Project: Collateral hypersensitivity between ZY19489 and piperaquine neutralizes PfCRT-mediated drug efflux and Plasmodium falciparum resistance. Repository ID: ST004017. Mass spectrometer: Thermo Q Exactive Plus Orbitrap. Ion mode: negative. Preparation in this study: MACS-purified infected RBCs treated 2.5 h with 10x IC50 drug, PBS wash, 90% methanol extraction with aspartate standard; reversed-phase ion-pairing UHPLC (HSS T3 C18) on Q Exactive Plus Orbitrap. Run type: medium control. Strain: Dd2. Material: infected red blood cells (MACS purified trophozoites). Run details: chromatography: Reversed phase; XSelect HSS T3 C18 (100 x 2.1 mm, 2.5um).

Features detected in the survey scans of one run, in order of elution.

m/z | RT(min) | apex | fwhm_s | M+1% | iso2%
510.428 | 21.58 | 1.2e5 | 5 | - | -
431.269 | 21.58 | 1.0e5 | 5 | - | -
516.395 | 21.58 | 8.2e4 | 8 | - | -
610.591 | 21.58 | 7.0e4 | 10 | - | -
406.261 | 21.59 | 6.3e5 | 5 | 20 | -
399.360 | 21.59 | 3.1e5 | 6 | 24 | -
457.285 | 21.59 | 1.6e5 | 7 | 23 | 26
403.298 | 21.59 | 1.2e5 | 8 | - | -
393.314 | 21.61 | 3.1e5 | 9 | 26 | -
269.213 | 21.62 | 3.3e5 | 5 | 16 | -
447.337 | 21.62 | 2.7e5 | 15 | - | -
531.456 | 21.62 | 1.8e5 | 9 | 30 | -
368.282 | 21.62 | 1.4e5 | 20 | 21 | -
437.340 | 21.62 | 1.3e5 | 11 | 28 | -
412.392 | 21.62 | 8.0e4 | 12 | - | -
471.381 | 21.63 | 4.4e5 | 11 | 27 | -
306.208 | 21.64 | 4.3e5 | 5 | 23 | -
674.185 | 21.64 | 1.7e5 | 8 | 45 | -
646.190 | 21.64 | 1.2e5 | 7 | 41 | -
511.376 | 21.64 | 1.0e5 | 8 | - | -
417.221 | 21.64 | 7.8e4 | 5 | - | -
313.250 | 21.64 | 6.8e4 | 5 | - | -
474.264 | 21.66 | 1.7e5 | 7 | 29 | 35
371.329 | 21.66 | 1.5e5 | 10 | 24 | -
361.272 | 21.66 | 8.4e4 | 6 | - | -
372.313 | 21.66 | 7.3e4 | 6 | - | -
299.260 | 21.67 | 3.3e5 | 8 | 17 | -
475.295 | 21.67 | 1.3e5 | 11 | 24 | 30
472.413 | 21.67 | 1.1e5 | 14 | - | -
512.408 | 21.67 | 1.0e5 | 13 | 26 | -
416.303 | 21.67 | 8.2e4 | 7 | - | -
477.371 | 21.67 | 7.0e4 | 18 | - | -
425.303 | 21.68 | 6.7e5 | 6 | 24 | -
403.274 | 21.68 | 3.4e5 | 13 | - | -
431.313 | 21.68 | 3.1e5 | 5 | 24 | -
407.270 | 21.68 | 2.8e5 | 5 | 19 | 35
405.272 | 21.68 | 1.2e5 | 6 | - | -
499.340 | 21.68 | 1.2e5 | 8 | - | -
401.259 | 21.69 | 1.6e5 | 5 | - | -
404.306 | 21.70 | 5.2e5 | 5 | 13 | 31
378.249 | 21.70 | 9.2e4 | 6 | - | -
304.229 | 21.71 | 3.3e5 | 6 | 22 | -
474.397 | 21.71 | 3.3e5 | 8 | - | -
495.379 | 21.71 | 2.5e5 | 9 | - | -
334.241 | 21.71 | 1.2e5 | 6 | - | -
519.400 | 21.73 | 1.8e5 | 8 | 28 | -
471.335 | 21.73 | 1.0e5 | 8 | - | -
518.403 | 21.73 | 7.2e4 | 7 | - | -
373.264 | 21.74 | 3.6e5 | 9 | 22 | 31
445.321 | 21.74 | 3.3e5 | 15 | 27 | 27
457.358 | 21.74 | 1.9e5 | 7 | 42 | 35
471.345 | 21.74 | 1.2e5 | 12 | 23 | -
467.386 | 21.74 | 1.0e5 | 11 | - | -
395.365 | 21.76 | 2.2e5 | 7 | 26 | -
460.376 | 21.76 | 1.6e5 | 8 | 25 | -
314.271 | 21.76 | 8.3e4 | 10 | - | -
495.345 | 21.77 | 1.2e5 | 8 | - | -
412.319 | 21.77 | 8.4e4 | 5 | - | -
337.206 | 21.78 | 4.0e5 | 5 | 20 | -
443.386 | 21.78 | 3.0e5 | 9 | 27 | -
397.381 | 21.78 | 2.8e5 | 8 | 25 | -
454.355 | 21.78 | 2.1e5 | 11 | 32 | 24
430.310 | 21.78 | 8.2e4 | 9 | - | -
792.722 | 21.78 | 7.3e4 | 5 | 66 | -
528.475 | 21.78 | 2.9e5 | 6 | 30 | -
504.431 | 21.78 | 1.3e5 | 6 | 31 | 30
466.318 | 21.78 | 1.1e5 | 6 | - | -
431.306 | 21.78 | 1.1e5 | 8 | 38 | -
416.313 | 21.80 | 3.5e5 | 6 | 26 | -
378.339 | 21.80 | 1.3e5 | 7 | - | -
477.311 | 21.80 | 1.2e5 | 6 | - | -
466.391 | 21.80 | 9.2e4 | 6 | - | -
424.344 | 21.81 | 3.7e5 | 7 | 28 | -
468.362 | 21.81 | 1.0e5 | 11 | - | -
332.224 | 21.82 | 1.1e5 | 9 | - | -
429.370 | 21.82 | 9.9e4 | 16 | - | -
517.440 | 21.84 | 4.6e5 | 8 | 29 | -
307.195 | 21.84 | 4.4e5 | 5 | 16 | -
326.271 | 21.84 | 1.8e5 | 8 | 21 | -
537.426 | 21.84 | 1.4e5 | 9 | - | -
516.444 | 21.84 | 1.2e5 | 8 | - | -
760.515 | 21.84 | 1.1e5 | 73 | - | -
418.293 | 21.84 | 1.0e5 | 5 | - | -
515.363 | 21.84 | 9.4e4 | 6 | 31 | -
401.303 | 21.85 | 3.1e5 | 9 | 23 | -
337.287 | 21.85 | 1.3e5 | 7 | 22 | -
364.287 | 21.85 | 1.3e5 | 8 | - | -
349.250 | 21.85 | 8.6e4 | 6 | - | -
540.439 | 21.85 | 8.6e4 | 14 | 31 | -
448.308 | 21.85 | 8.6e4 | 11 | - | -
443.350 | 21.85 | 7.7e4 | 20 | - | -
459.324 | 21.85 | 7.2e4 | 9 | - | -
409.272 | 21.85 | 7.1e4 | 7 | - | -
339.201 | 21.86 | 4.8e5 | 8 | 21 | -
470.397 | 21.87 | 3.8e5 | 7 | 29 | -
344.281 | 21.87 | 9.1e4 | 5 | - | -
449.352 | 21.88 | 1.6e5 | 17 | 23 | 23
417.334 | 21.88 | 1.5e5 | 8 | 24 | -
366.227 | 21.88 | 1.0e5 | 5 | - | -
481.365 | 21.88 | 1.0e5 | 8 | - | -
473.397 | 21.88 | 9.6e4 | 17 | - | -
313.239 | 21.88 | 8.0e4 | 17 | - | -
346.241 | 21.89 | 3.7e5 | 5 | 15 | -
271.228 | 21.89 | 3.1e5 | 6 | 19 | -
357.313 | 21.89 | 2.1e5 | 9 | 23 | -
365.247 | 21.89 | 1.9e5 | 8 | 19 | 67
390.249 | 21.89 | 1.7e5 | 5 | - | -
403.319 | 21.90 | 1.4e5 | 21 | - | -
554.455 | 21.90 | 1.1e5 | 6 | 32 | -
489.278 | 21.90 | 9.6e4 | 5 | - | -
420.277 | 21.91 | 2.3e5 | 7 | 25 | -
487.376 | 21.91 | 6.9e4 | 52 | - | -
459.337 | 21.92 | 3.9e5 | 6 | 27 | 29
286.239 | 21.93 | 3.4e5 | 6 | 19 | -
487.263 | 21.93 | 7.6e4 | 6 | - | -
425.340 | 21.94 | 3.7e5 | 11 | - | -
757.669 | 21.94 | 9.5e4 | 5 | 52 | 87
532.419 | 21.95 | 1.9e5 | 6 | - | -
463.368 | 21.95 | 1.4e5 | 6 | 28 | 26
509.394 | 21.96 | 6.2e5 | 7 | 26 | 4
533.415 | 21.96 | 3.9e5 | 6 | 26 | -
855.790 | 21.96 | 3.4e5 | 5 | 51 | 14
485.350 | 21.96 | 2.8e5 | 7 | 25 | 27
523.379 | 21.96 | 2.5e5 | 7 | 25 | -
877.772 | 21.96 | 1.3e5 | 5 | 57 | -
487.357 | 21.96 | 8.6e4 | 9 | - | -
493.401 | 21.96 | 8.4e4 | 9 | - | -
503.424 | 21.96 | 7.3e4 | 6 | - | -
492.407 | 21.97 | 2.1e5 | 11 | 28 | -
449.340 | 21.97 | 1.4e5 | 7 | 27 | -
441.406 | 21.97 | 1.0e5 | 6 | - | -
416.284 | 21.97 | 9.2e4 | 10 | - | -
426.344 | 21.97 | 8.6e4 | 12 | - | -
527.444 | 21.97 | 8.3e4 | 17 | - | -
442.366 | 22.00 | 1.4e5 | 7 | 23 | -
408.277 | 22.00 | 1.3e5 | 5 | 25 | -
373.272 | 22.00 | 9.7e4 | 8 | - | -
404.282 | 22.00 | 7.4e4 | 17 | - | -
452.339 | 22.00 | 7.3e4 | 20 | - | -
338.271 | 22.01 | 2.4e5 | 7 | 22 | -
339.302 | 22.01 | 2.3e5 | 7 | 23 | -
381.233 | 22.01 | 2.1e5 | 5 | 20 | -
266.213 | 22.01 | 2.0e5 | 7 | 20 | -
485.433 | 22.01 | 1.4e5 | 25 | 32 | -
478.318 | 22.02 | 8.7e4 | 5 | - | -
297.244 | 22.03 | 1.5e5 | 7 | 20 | -
425.267 | 22.04 | 7.6e4 | 5 | - | -
324.255 | 22.05 | 1.1e5 | 6 | - | -
379.298 | 22.05 | 9.3e4 | 7 | - | -
316.255 | 22.05 | 9.0e4 | 8 | - | -
272.224 | 22.06 | 5.0e5 | 5 | 15 | -
317.251 | 22.06 | 4.1e5 | 8 | 17 | -
337.237 | 22.06 | 1.6e5 | 8 | 21 | -
361.259 | 22.06 | 9.9e4 | 8 | - | -
500.371 | 22.06 | 7.9e4 | 13 | - | -
507.345 | 22.06 | 7.7e4 | 8 | - | -
433.357 | 22.07 | 5.5e5 | 7 | 26 | 31
499.340 | 22.07 | 7.0e4 | 7 | - | -
339.291 | 22.08 | 1.2e5 | 5 | - | -
397.381 | 22.08 | 1.1e5 | 7 | 28 | -
483.345 | 22.09 | 3.9e5 | 6 | 26 | -
474.397 | 22.09 | 3.1e5 | 6 | - | -
495.379 | 22.09 | 3.0e5 | 7 | 25 | -
449.353 | 22.09 | 1.5e5 | 7 | 27 | 23
443.387 | 22.09 | 1.5e5 | 22 | 26 | -
519.400 | 22.09 | 1.4e5 | 5 | 26 | -
509.363 | 22.09 | 1.3e5 | 7 | 24 | -
471.335 | 22.09 | 1.2e5 | 6 | 25 | 26
518.403 | 22.09 | 6.9e4 | 4 | - | -
428.314 | 22.10 | 1.9e5 | 7 | 21 | -
304.229 | 22.11 | 5.2e5 | 7 | 20 | -
459.337 | 22.12 | 3.5e5 | 6 | 27 | 30
393.350 | 22.12 | 7.1e4 | 23 | - | -
413.304 | 22.14 | 6.8e5 | 7 | 24 | -
425.259 | 22.14 | 1.2e5 | 5 | 28 | -
359.293 | 22.14 | 1.0e5 | 20 | - | -
395.365 | 22.14 | 7.6e4 | 9 | - | -
431.342 | 22.15 | 3.5e5 | 10 | 27 | 29
596.575 | 22.15 | 1.4e5 | 9 | 36 | -
465.348 | 22.15 | 1.1e5 | 8 | - | -
421.322 | 22.17 | 1.1e5 | 6 | - | -
470.398 | 22.18 | 1.8e5 | 8 | 27 | -
514.379 | 22.18 | 8.0e4 | 9 | 35 | 26
447.362 | 22.18 | 7.0e4 | 6 | - | -
427.319 | 22.19 | 1.1e5 | 15 | 27 | -
529.343 | 22.19 | 9.5e4 | 9 | 30 | -
297.244 | 22.21 | 1.3e5 | 7 | 20 | -
412.308 | 22.21 | 6.9e4 | 16 | - | -
408.313 | 22.22 | 9.4e4 | 6 | 26 | -
382.298 | 22.24 | 3.3e5 | 6 | 23 | -
528.476 | 22.24 | 1.6e5 | 11 | 31 | -
552.476 | 22.26 | 1.4e5 | 17 | 38 | -
537.392 | 22.26 | 1.1e5 | 11 | 30 | -
513.348 | 22.26 | 7.5e4 | 12 | 36 | -
469.402 | 22.27 | 3.4e5 | 6 | 28 | -
427.356 | 22.27 | 7.8e4 | 11 | 26 | -
481.403 | 22.28 | 2.4e5 | 8 | 30 | -
521.397 | 22.28 | 1.7e5 | 7 | 32 | -
346.240 | 22.28 | 1.5e5 | 6 | 24 | -
434.292 | 22.30 | 2.3e5 | 9 | 23 | -
